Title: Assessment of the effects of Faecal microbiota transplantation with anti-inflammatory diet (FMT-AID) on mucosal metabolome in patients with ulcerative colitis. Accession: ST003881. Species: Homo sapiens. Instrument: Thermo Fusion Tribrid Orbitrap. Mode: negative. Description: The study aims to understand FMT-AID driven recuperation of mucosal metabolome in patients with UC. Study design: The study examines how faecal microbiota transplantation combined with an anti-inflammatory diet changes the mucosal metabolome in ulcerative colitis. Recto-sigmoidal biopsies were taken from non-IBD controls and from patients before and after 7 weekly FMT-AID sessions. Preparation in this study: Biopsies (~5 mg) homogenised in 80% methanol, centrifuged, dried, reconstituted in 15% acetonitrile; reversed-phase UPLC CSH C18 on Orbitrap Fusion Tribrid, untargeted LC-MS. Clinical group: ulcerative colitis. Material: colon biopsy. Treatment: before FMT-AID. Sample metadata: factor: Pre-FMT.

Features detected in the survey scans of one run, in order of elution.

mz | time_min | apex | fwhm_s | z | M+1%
445.1726 | 10.03 | 1.2e4 | 14 | - | -
239.1653 | 10.06 | 4.9e4 | 7 | - | -
398.1322 | 10.06 | 4.5e4 | 14 | - | -
409.1905 | 10.06 | 3.9e4 | 30 | - | -
642.3946 | 10.06 | 3.3e4 | 9 | - | -
435.2966 | 10.06 | 3.2e4 | 11 | - | -
424.1561 | 10.06 | 1.9e4 | 11 | - | -
370.1776 | 10.06 | 1.4e4 | 36 | - | -
466.1664 | 10.09 | 4.4e4 | 20 | 1 | 30
363.2542 | 10.09 | 2.7e4 | 20 | - | -
283.1916 | 10.09 | 2.3e4 | 21 | - | -
311.1794 | 10.09 | 2.0e4 | 23 | - | -
130.9287 | 10.09 | 1.9e4 | 9 | - | -
187.1339 | 10.09 | 1.7e4 | 13 | - | -
325.2383 | 10.09 | 1.6e4 | 14 | - | -
511.4006 | 10.09 | 1.6e4 | 43 | - | -
389.2544 | 10.09 | 1.3e4 | 11 | - | -
311.2294 | 10.09 | 1.3e4 | 30 | - | -
130.9605 | 10.09 | 1.3e4 | 29 | - | -
115.9342 | 10.09 | 1.1e4 | 29 | - | -
491.2764 | 10.12 | 4.9e4 | 7 | - | -
367.1915 | 10.12 | 4.6e4 | 7 | - | -
271.1916 | 10.12 | 3.7e4 | 7 | - | -
183.0299 | 10.12 | 1.6e4 | 48 | - | -
253.0831 | 10.12 | 1.5e4 | 7 | - | -
173.0819 | 10.12 | 1.3e4 | 45 | - | -
531.3001 | 10.12 | 1.3e4 | 48 | - | -
387.1850 | 10.12 | 1.3e4 | 39 | - | -
247.1704 | 10.15 | 6.7e4 | 7 | - | -
391.1798 | 10.15 | 6.1e4 | 134 | - | -
427.1638 | 10.15 | 5.8e4 | 20 | 1 | 20
267.1967 | 10.15 | 4.7e4 | 9 | - | -
500.2783 | 10.15 | 4.4e4 | 16 | - | -
569.3159 | 10.15 | 2.3e4 | 150 | - | -
391.2622 | 10.15 | 2.2e4 | 13 | - | -
537.2897 | 10.15 | 2.1e4 | 80 | - | -
341.2335 | 10.15 | 1.8e4 | 16 | - | -
527.3397 | 10.15 | 1.7e4 | 13 | - | -
540.3355 | 10.15 | 1.5e4 | 68 | - | -
467.2109 | 10.15 | 1.3e4 | 21 | - | -
100.9445 | 10.15 | 1.2e4 | 27 | - | -
118.9326 | 10.15 | 1.2e4 | 9 | - | -
99.0086 | 10.15 | 1.2e4 | 18 | - | -
128.9594 | 10.15 | 1.1e4 | 36 | - | -
104.9537 | 10.15 | 1.1e4 | 21 | - | -
389.2369 | 10.18 | 4.8e4 | 13 | - | -
520.3774 | 10.18 | 3.3e4 | 39 | - | -
91.0133 | 10.18 | 2.9e4 | 54 | - | -
523.2738 | 10.18 | 2.6e4 | 86 | - | -
399.1484 | 10.18 | 2.0e4 | 154 | - | -
347.1996 | 10.18 | 1.5e4 | 7 | - | -
295.1752 | 10.18 | 1.5e4 | 32 | - | -
215.1653 | 10.21 | 7.5e4 | 9 | - | -
315.1966 | 10.21 | 2.7e4 | 9 | - | -
407.1875 | 10.21 | 2.4e4 | 136 | - | -
473.2376 | 10.21 | 2.3e4 | 73 | - | -
377.2098 | 10.21 | 2.1e4 | 18 | - | -
425.2006 | 10.21 | 1.7e4 | 137 | - | -
512.2779 | 10.21 | 1.4e4 | 43 | - | -
327.1273 | 10.21 | 1.4e4 | 113 | - | -
620.2930 | 10.21 | 1.3e4 | 23 | - | -
168.0302 | 10.21 | 1.3e4 | 20 | - | -
515.3050 | 10.24 | 7.4e4 | 128 | 1 | 28
299.1489 | 10.24 | 5.4e4 | 139 | - | -
365.1404 | 10.24 | 3.0e4 | 79 | - | -
527.2689 | 10.24 | 2.9e4 | 155 | - | -
554.3254 | 10.24 | 2.0e4 | 75 | - | -
585.3110 | 10.24 | 1.3e4 | 13 | - | -
484.2758 | 10.24 | 1.1e4 | 23 | - | -
556.3306 | 10.27 | 4.0e4 | 145 | 1 | 37
509.3849 | 10.27 | 3.3e4 | 38 | - | -
90.9940 | 10.27 | 3.1e4 | 109 | - | -
337.2386 | 10.27 | 2.9e4 | 27 | - | -
477.2496 | 10.27 | 2.8e4 | 11 | - | -
571.3311 | 10.27 | 2.2e4 | 104 | - | -
341.1795 | 10.27 | 1.6e4 | 150 | - | -
383.3531 | 10.27 | 1.6e4 | 14 | - | -
115.9070 | 10.27 | 1.3e4 | 14 | - | -
262.9119 | 10.27 | 1.3e4 | 11 | - | -
599.3205 | 10.30 | 7.2e4 | 130 | 1 | 37
146.9232 | 10.30 | 6.1e4 | 244 | - | -
305.2123 | 10.30 | 5.7e4 | 9 | - | -
433.1672 | 10.30 | 2.9e4 | 11 | - | -
760.5141 | 10.30 | 2.6e4 | 114 | - | -
462.3717 | 10.30 | 2.5e4 | 11 | - | -
716.5243 | 10.30 | 2.1e4 | 95 | - | -
542.3246 | 10.30 | 1.7e4 | 52 | - | -
508.2757 | 10.30 | 1.4e4 | 84 | - | -
285.2073 | 10.33 | 6.3e4 | 11 | - | -
383.2229 | 10.33 | 5.9e4 | 9 | - | -
399.1848 | 10.33 | 4.1e4 | 154 | - | -
448.2552 | 10.33 | 2.8e4 | 121 | - | -
543.3000 | 10.33 | 2.6e4 | 145 | - | -
483.3057 | 10.33 | 2.6e4 | 120 | - | -
521.2947 | 10.33 | 2.3e4 | 136 | - | -
385.1329 | 10.33 | 2.2e4 | 155 | - | -
479.2477 | 10.33 | 2.2e4 | 127 | - | -
498.2885 | 10.33 | 1.9e4 | 150 | - | -
515.3742 | 10.33 | 1.9e4 | 48 | - | -
539.3057 | 10.33 | 1.8e4 | 148 | - | -
473.3272 | 10.33 | 1.5e4 | 16 | - | -
84.9905 | 10.33 | 1.4e4 | 13 | - | -
469.2572 | 10.33 | 1.4e4 | 75 | - | -
447.1438 | 10.33 | 1.3e4 | 16 | - | -
393.1718 | 10.36 | 7.3e4 | 134 | 1 | 23
553.2846 | 10.36 | 1.9e4 | 148 | - | -
429.2122 | 10.36 | 1.6e4 | 16 | - | -
465.3586 | 10.36 | 1.6e4 | 52 | - | -
325.1956 | 10.36 | 1.6e4 | 39 | - | -
100.9352 | 10.36 | 1.5e4 | 27 | - | -
550.2930 | 10.36 | 1.4e4 | 32 | - | -
539.2689 | 10.36 | 1.4e4 | 46 | - | -
395.1901 | 10.36 | 1.3e4 | 48 | - | -
522.3350 | 10.36 | 1.2e4 | 20 | - | -
417.2412 | 10.36 | 1.1e4 | 20 | - | -
586.3421 | 10.36 | 1.1e4 | 16 | - | -
112.9876 | 10.36 | 1.1e4 | 14 | - | -
328.1622 | 10.39 | 8.1e4 | 130 | - | -
483.2726 | 10.39 | 5.2e4 | 127 | - | -
471.2748 | 10.39 | 4.1e4 | 82 | 1 | 31
463.3430 | 10.39 | 3.6e4 | 29 | - | -
557.3156 | 10.39 | 3.3e4 | 143 | - | -
467.2484 | 10.39 | 3.1e4 | 123 | - | -
517.3900 | 10.39 | 2.5e4 | 82 | - | -
523.3110 | 10.39 | 2.3e4 | 77 | - | -
391.1892 | 10.39 | 2.1e4 | 161 | - | -
614.3733 | 10.39 | 2.0e4 | 137 | - | -
473.2484 | 10.39 | 1.8e4 | 100 | - | -
452.2783 | 10.39 | 1.5e4 | 36 | - | -
356.9793 | 10.39 | 1.4e4 | 11 | - | -
467.2109 | 10.39 | 1.3e4 | 20 | - | -
557.3516 | 10.39 | 1.1e4 | 16 | - | -
397.1904 | 10.42 | 7.2e4 | 9 | - | -
339.2152 | 10.42 | 3.5e4 | 7 | - | -
328.1834 | 10.42 | 2.6e4 | 121 | - | -
311.1794 | 10.42 | 2.4e4 | 73 | - | -
353.1794 | 10.42 | 2.3e4 | 130 | - | -
535.4005 | 10.42 | 2.0e4 | 75 | - | -
395.1533 | 10.42 | 2.0e4 | 13 | - | -
491.3742 | 10.42 | 2.0e4 | 75 | - | -
462.2686 | 10.42 | 1.5e4 | 125 | - | -
443.3167 | 10.42 | 1.3e4 | 55 | - | -
376.1556 | 10.45 | 4.9e4 | 7 | - | -
287.2230 | 10.45 | 2.3e4 | 7 | - | -
454.2214 | 10.45 | 1.8e4 | 93 | - | -
507.3691 | 10.45 | 1.4e4 | 20 | - | -
445.2267 | 10.45 | 1.2e4 | 68 | - | -
229.1810 | 10.48 | 5.3e4 | 11 | - | -
267.1967 | 10.48 | 4.4e4 | 9 | - | -
286.1848 | 10.51 | 8.3e4 | 14 | - | -
360.1931 | 10.51 | 4.2e4 | 12 | - | -
378.2418 | 10.51 | 2.0e4 | 9 | - | -
341.2698 | 10.51 | 1.9e4 | 52 | - | -
249.1531 | 10.51 | 1.9e4 | 73 | - | -
495.2789 | 10.54 | 8.2e4 | 130 | - | -
512.2991 | 10.54 | 8.0e4 | 9 | - | -
324.2546 | 10.54 | 3.4e4 | 13 | - | -
484.2460 | 10.54 | 2.9e4 | 120 | - | -
447.3844 | 10.54 | 2.6e4 | 9 | - | -
411.2152 | 10.54 | 2.4e4 | 11 | - | -
299.2229 | 10.54 | 2.4e4 | 12 | - | -
327.2906 | 10.54 | 2.1e4 | 11 | - | -
499.2373 | 10.54 | 1.6e4 | 112 | - | -
495.3154 | 10.54 | 1.6e4 | 71 | - | -
835.5345 | 10.54 | 1.5e4 | 30 | - | -
409.2725 | 10.57 | 5.3e4 | 12 | - | -
323.1689 | 10.57 | 4.7e4 | 128 | - | -
328.6639 | 10.57 | 3.1e4 | 127 | - | -
424.2471 | 10.57 | 2.6e4 | 7 | - | -
315.1966 | 10.57 | 2.3e4 | 7 | - | -
283.2281 | 10.57 | 2.2e4 | 14 | - | -
465.2331 | 10.57 | 2.1e4 | 52 | - | -
541.2847 | 10.57 | 1.6e4 | 148 | - | -
118.9326 | 10.57 | 1.1e4 | 12 | - | -
407.2570 | 10.60 | 6.7e4 | 16 | 1 | 19
562.3150 | 10.60 | 4.5e4 | 11 | - | -
482.2522 | 10.60 | 3.4e4 | 114 | - | -
311.1601 | 10.60 | 2.5e4 | 32 | - | -
537.4163 | 10.60 | 2.5e4 | 71 | - | -
624.3945 | 10.60 | 2.2e4 | 120 | - | -
586.3153 | 10.60 | 2.2e4 | 11 | - | -
481.2641 | 10.60 | 2.1e4 | 127 | - | -
311.1090 | 10.60 | 1.8e4 | 100 | - | -
616.3895 | 10.60 | 1.7e4 | 105 | - | -
657.3319 | 10.60 | 1.5e4 | 43 | - | -
620.2928 | 10.60 | 1.4e4 | 93 | - | -
522.2838 | 10.63 | 7.5e4 | 127 | 1 | 28
788.5459 | 10.63 | 6.7e4 | 111 | - | -
353.2005 | 10.63 | 5.6e4 | 137 | - | -
285.2437 | 10.63 | 4.6e4 | 11 | - | -
885.5511 | 10.63 | 3.7e4 | 125 | - | -
810.5299 | 10.63 | 3.3e4 | 111 | - | -
497.2583 | 10.63 | 3.0e4 | 116 | - | -
311.1581 | 10.63 | 2.8e4 | 118 | - | -
522.3245 | 10.63 | 1.3e4 | 68 | - | -
662.3315 | 10.66 | 4.2e4 | 7 | - | -
360.1608 | 10.66 | 4.0e4 | 7 | - | -
397.2267 | 10.66 | 2.9e4 | 127 | - | -
453.2621 | 10.66 | 2.7e4 | 123 | - | -
130.9280 | 10.66 | 1.7e4 | 121 | - | -
310.1780 | 10.66 | 1.6e4 | 102 | - | -
311.2289 | 10.66 | 1.5e4 | 82 | - | -
454.2642 | 10.66 | 1.4e4 | 102 | - | -
171.1026 | 10.66 | 1.2e4 | 36 | - | -
377.2730 | 10.69 | 8.1e4 | 95 | 1 | 20
527.3052 | 10.69 | 5.4e4 | 59 | - | -
430.2633 | 10.69 | 1.9e4 | 130 | - | -
510.2893 | 10.69 | 1.8e4 | 123 | - | -
568.3313 | 10.69 | 1.7e4 | 118 | - | -
493.2631 | 10.69 | 1.6e4 | 120 | - | -
468.2809 | 10.69 | 1.3e4 | 25 | - | -
462.1678 | 10.69 | 1.2e4 | 29 | - | -
365.2330 | 10.72 | 3.4e4 | 7 | - | -
547.3964 | 10.72 | 2.5e4 | 29 | - | -
496.2676 | 10.72 | 1.5e4 | 61 | - | -
392.1832 | 10.72 | 1.3e4 | 50 | - | -
464.3148 | 10.75 | 2.9e4 | 9 | - | -
445.3325 | 10.75 | 2.6e4 | 54 | - | -
419.2569 | 10.75 | 2.5e4 | 123 | - | -
300.2005 | 10.75 | 2.0e4 | 12 | - | -
592.2659 | 10.78 | 7.0e4 | 7 | - | -
600.2039 | 10.78 | 5.2e4 | 5 | - | -
544.2665 | 10.78 | 4.4e4 | 14 | - | -
442.1666 | 10.78 | 3.4e4 | 12 | - | -
255.2331 | 10.78 | 2.6e4 | 16 | - | -
384.1612 | 10.78 | 2.4e4 | 18 | - | -
283.1375 | 10.78 | 1.1e4 | 21 | - | -
355.1584 | 10.81 | 6.3e4 | 14 | - | -
299.0311 | 10.81 | 3.9e4 | 32 | - | -
526.3158 | 10.81 | 2.4e4 | 9 | - | -
378.2039 | 10.81 | 2.0e4 | 128 | - | -
403.1638 | 10.81 | 1.8e4 | 12 | - | -
343.2490 | 10.81 | 1.8e4 | 12 | - | -
165.0192 | 10.81 | 1.5e4 | 50 | - | -
299.2230 | 10.87 | 6.0e4 | 18 | - | -
612.3311 | 10.87 | 4.5e4 | 12 | - | -
656.3187 | 10.87 | 2.5e4 | 12 | - | -
464.2783 | 10.87 | 2.5e4 | 14 | - | -
436.2547 | 10.87 | 1.4e4 | 23 | - | -
364.1251 | 10.87 | 1.2e4 | 18 | - | -
540.2995 | 10.87 | 1.2e4 | 45 | - | -
711.4233 | 10.90 | 7.6e4 | 7 | 1 | 43
546.3931 | 10.90 | 6.9e4 | 32 | - | -
333.2203 | 10.90 | 6.1e4 | 11 | - | -
614.3469 | 10.90 | 4.3e4 | 7 | 1 | 39
367.2467 | 10.90 | 3.6e4 | 9 | - | -
642.4050 | 10.90 | 2.9e4 | 98 | - | -
118.9265 | 10.90 | 2.9e4 | 7 | - | -
596.3630 | 10.90 | 2.3e4 | 116 | - | -
351.1861 | 10.90 | 1.7e4 | 12 | - | -
335.2359 | 10.90 | 1.6e4 | 9 | - | -
375.2307 | 10.90 | 1.3e4 | 55 | - | -
586.3424 | 10.90 | 1.1e4 | 50 | - | -
328.9039 | 10.90 | 1.0e4 | 12 | - | -
509.2884 | 10.93 | 5.0e4 | 132 | - | -
463.3431 | 10.93 | 5.0e4 | 12 | 1 | 33
528.2734 | 10.93 | 4.9e4 | 5 | - | -
594.2817 | 10.93 | 4.5e4 | 7 | 1 | 55
539.3419 | 10.93 | 3.9e4 | 125 | - | -
472.2790 | 10.93 | 1.2e4 | 21 | - | -
325.1957 | 10.96 | 1.6e4 | 16 | - | -
232.9319 | 10.96 | 1.3e4 | 32 | - | -
325.1730 | 10.99 | 2.1e4 | 118 | - | -
439.2465 | 10.99 | 1.7e4 | 87 | - | -
145.0869 | 10.99 | 1.5e4 | 70 | - | -
128.9594 | 10.99 | 1.3e4 | 21 | - | -
461.3272 | 10.99 | 1.3e4 | 9 | - | -
164.9272 | 10.99 | 1.2e4 | 12 | - | -
275.1688 | 11.02 | 7.1e4 | 112 | - | -
434.2678 | 11.02 | 3.3e4 | 7 | - | -
607.3855 | 11.02 | 1.9e4 | 39 | - | -
522.3357 | 11.02 | 1.4e4 | 53 | - | -
812.5466 | 11.02 | 1.3e4 | 96 | - | -
644.4211 | 11.02 | 1.3e4 | 66 | - | -
103.0035 | 11.02 | 1.3e4 | 29 | - | -
557.4576 | 11.05 | 4.4e4 | 61 | 1 | 45
786.5299 | 11.05 | 4.0e4 | 123 | - | -
409.2362 | 11.05 | 3.6e4 | 123 | - | -
337.1844 | 11.05 | 3.3e4 | 127 | - | -
789.5491 | 11.05 | 3.1e4 | 112 | - | -
383.1899 | 11.05 | 2.5e4 | 27 | - | -
477.2460 | 11.05 | 1.7e4 | 14 | - | -
421.2360 | 11.05 | 1.5e4 | 41 | - | -
162.9823 | 11.05 | 1.4e4 | 98 | - | -
512.2782 | 11.05 | 1.3e4 | 34 | - | -
148.9389 | 11.05 | 1.2e4 | 18 | - | -
171.0121 | 11.05 | 1.2e4 | 23 | - | -
322.1145 | 11.05 | 1.1e4 | 27 | - | -
251.0926 | 11.05 | 9.4e3 | 14 | - | -
257.2124 | 11.08 | 7.2e4 | 9 | - | -
459.3482 | 11.08 | 5.2e4 | 11 | - | -
319.1916 | 11.08 | 3.8e4 | 21 | - | -
381.3376 | 11.08 | 3.0e4 | 29 | - | -
325.2748 | 11.08 | 2.8e4 | 11 | - | -
391.2256 | 11.08 | 2.8e4 | 130 | - | -
325.2383 | 11.08 | 2.4e4 | 12 | - | -
394.3328 | 11.08 | 1.9e4 | 14 | - | -
701.5135 | 11.08 | 1.8e4 | 96 | - | -
694.6370 | 11.08 | 1.5e4 | 52 | - | -
283.1375 | 11.08 | 1.3e4 | 21 | - | -
554.3245 | 11.08 | 1.2e4 | 16 | - | -
138.0195 | 11.08 | 1.1e4 | 16 | - | -
495.3087 | 11.11 | 6.4e4 | 9 | 1 | 39
485.2827 | 11.11 | 3.9e4 | 80 | - | -
422.2678 | 11.11 | 3.3e4 | 7 | - | -
473.2827 | 11.11 | 2.5e4 | 82 | - | -
590.3465 | 11.14 | 6.7e4 | 9 | - | -
520.2659 | 11.14 | 5.9e4 | 9 | - | -
640.3473 | 11.14 | 2.3e4 | 16 | - | -
277.1447 | 11.14 | 2.0e4 | 68 | - | -
142.9289 | 11.14 | 1.5e4 | 141 | - | -
653.4064 | 11.16 | 6.2e4 | 7 | - | -
173.5381 | 11.16 | 4.2e4 | 11 | - | -
373.1692 | 11.16 | 2.2e4 | 154 | - | -
187.9418 | 11.16 | 1.8e4 | 102 | - | -
353.3062 | 11.16 | 1.7e4 | 11 | - | -
157.0505 | 11.16 | 1.5e4 | 52 | - | -
460.2835 | 11.19 | 4.6e4 | 9 | - | -
513.3234 | 11.19 | 3.8e4 | 11 | - | -
295.1753 | 11.19 | 1.9e4 | 86 | - | -
857.6761 | 11.19 | 1.3e4 | 20 | - | -
640.3893 | 11.19 | 1.1e4 | 27 | - | -
367.2314 | 11.19 | 9.7e3 | 21 | - | -
718.4168 | 11.22 | 4.7e4 | 9 | - | -
681.2966 | 11.25 | 7.1e4 | 7 | - | -
596.2976 | 11.25 | 2.7e4 | 7 | - | -
319.2279 | 11.25 | 2.7e4 | 7 | - | -
468.1823 | 11.28 | 5.7e4 | 21 | 1 | 29
634.3342 | 11.28 | 3.2e4 | 9 | - | -
450.2709 | 11.28 | 3.1e4 | 111 | - | -
410.1768 | 11.28 | 3.0e4 | 21 | - | -
426.1717 | 11.28 | 1.8e4 | 16 | - | -
400.1475 | 11.28 | 1.7e4 | 11 | - | -
509.3305 | 11.28 | 1.3e4 | 84 | - | -
489.3585 | 11.28 | 1.3e4 | 9 | - | -
183.0299 | 11.28 | 1.2e4 | 64 | - | -
227.1289 | 11.28 | 1.1e4 | 18 | - | -
480.3002 | 11.31 | 7.7e4 | 9 | - | -
758.4241 | 11.31 | 4.1e4 | 7 | - | -
353.2157 | 11.31 | 2.0e4 | 123 | - | -
448.2835 | 11.31 | 1.4e4 | 7 | - | -
119.0348 | 11.31 | 1.3e4 | 59 | - | -
173.0819 | 11.31 | 1.2e4 | 55 | - | -
432.2791 | 11.31 | 1.2e4 | 36 | - | -
361.2152 | 11.34 | 5.9e4 | 9 | - | -
429.1794 | 11.34 | 4.5e4 | 23 | - | -
118.9266 | 11.34 | 3.3e4 | 11 | - | -
411.2068 | 11.34 | 1.9e4 | 11 | - | -
182.0458 | 11.34 | 1.7e4 | 136 | - | -
276.1721 | 11.34 | 1.4e4 | 52 | - | -
136.8915 | 11.34 | 1.2e4 | 32 | - | -
163.0400 | 11.34 | 1.2e4 | 18 | - | -
343.2279 | 11.37 | 8.3e4 | 23 | 1 | 27
294.1829 | 11.37 | 5.8e4 | 125 | - | -
249.1531 | 11.37 | 1.9e4 | 50 | - | -
421.2268 | 11.37 | 1.7e4 | 116 | - | -
523.3467 | 11.37 | 1.4e4 | 41 | - | -
486.2862 | 11.37 | 1.3e4 | 36 | - | -
484.2758 | 11.37 | 1.3e4 | 66 | - | -
178.9773 | 11.37 | 1.1e4 | 11 | - | -
401.2462 | 11.37 | 1.0e4 | 21 | - | -
483.3152 | 11.40 | 2.7e4 | 105 | - | -
379.2688 | 11.40 | 2.3e4 | 98 | - | -
433.2725 | 11.40 | 2.2e4 | 96 | - | -
778.5658 | 11.40 | 1.9e4 | 36 | - | -
524.3359 | 11.43 | 5.7e4 | 7 | - | -
173.5383 | 11.43 | 4.1e4 | 12 | - | -
344.2807 | 11.43 | 3.7e4 | 7 | - | -
145.9235 | 11.43 | 3.7e4 | 169 | - | -
334.2521 | 11.43 | 2.4e4 | 7 | - | -
682.5917 | 11.43 | 1.7e4 | 52 | - | -
155.0016 | 11.43 | 1.5e4 | 143 | - | -
495.3155 | 11.43 | 1.4e4 | 29 | - | -
168.0302 | 11.43 | 1.3e4 | 53 | - | -
313.1118 | 11.43 | 1.1e4 | 34 | - | -
504.2711 | 11.46 | 8.5e4 | 7 | - | -
554.3463 | 11.46 | 5.5e4 | 9 | - | -
748.5294 | 11.46 | 4.6e4 | 57 | - | -
91.0049 | 11.46 | 3.8e4 | 43 | - | -
437.2675 | 11.46 | 3.1e4 | 123 | - | -
414.1353 | 11.46 | 3.0e4 | 7 | - | -
692.6204 | 11.46 | 2.7e4 | 55 | 1 | 47
379.2161 | 11.46 | 2.5e4 | 107 | - | -
321.2109 | 11.46 | 1.6e4 | 89 | - | -
861.5514 | 11.46 | 1.5e4 | 37 | - | -
359.1899 | 11.49 | 5.0e4 | 105 | - | -
327.1271 | 11.49 | 4.8e4 | 11 | - | -
449.1500 | 11.49 | 3.7e4 | 148 | - | -
431.1750 | 11.49 | 3.3e4 | 27 | - | -
337.2057 | 11.49 | 3.0e4 | 109 | - | -
483.2952 | 11.49 | 2.4e4 | 127 | - | -
592.3622 | 11.52 | 6.5e4 | 9 | 1 | 33
327.1914 | 11.52 | 5.3e4 | 120 | - | -
311.1796 | 11.52 | 2.3e4 | 39 | - | -
115.9228 | 11.52 | 2.1e4 | 61 | - | -
325.1958 | 11.52 | 1.7e4 | 34 | - | -
115.9341 | 11.52 | 1.6e4 | 109 | - | -
117.9361 | 11.52 | 1.3e4 | 27 | - | -
342.1992 | 11.52 | 1.3e4 | 25 | - | -
526.3515 | 11.55 | 8.6e4 | 9 | - | -
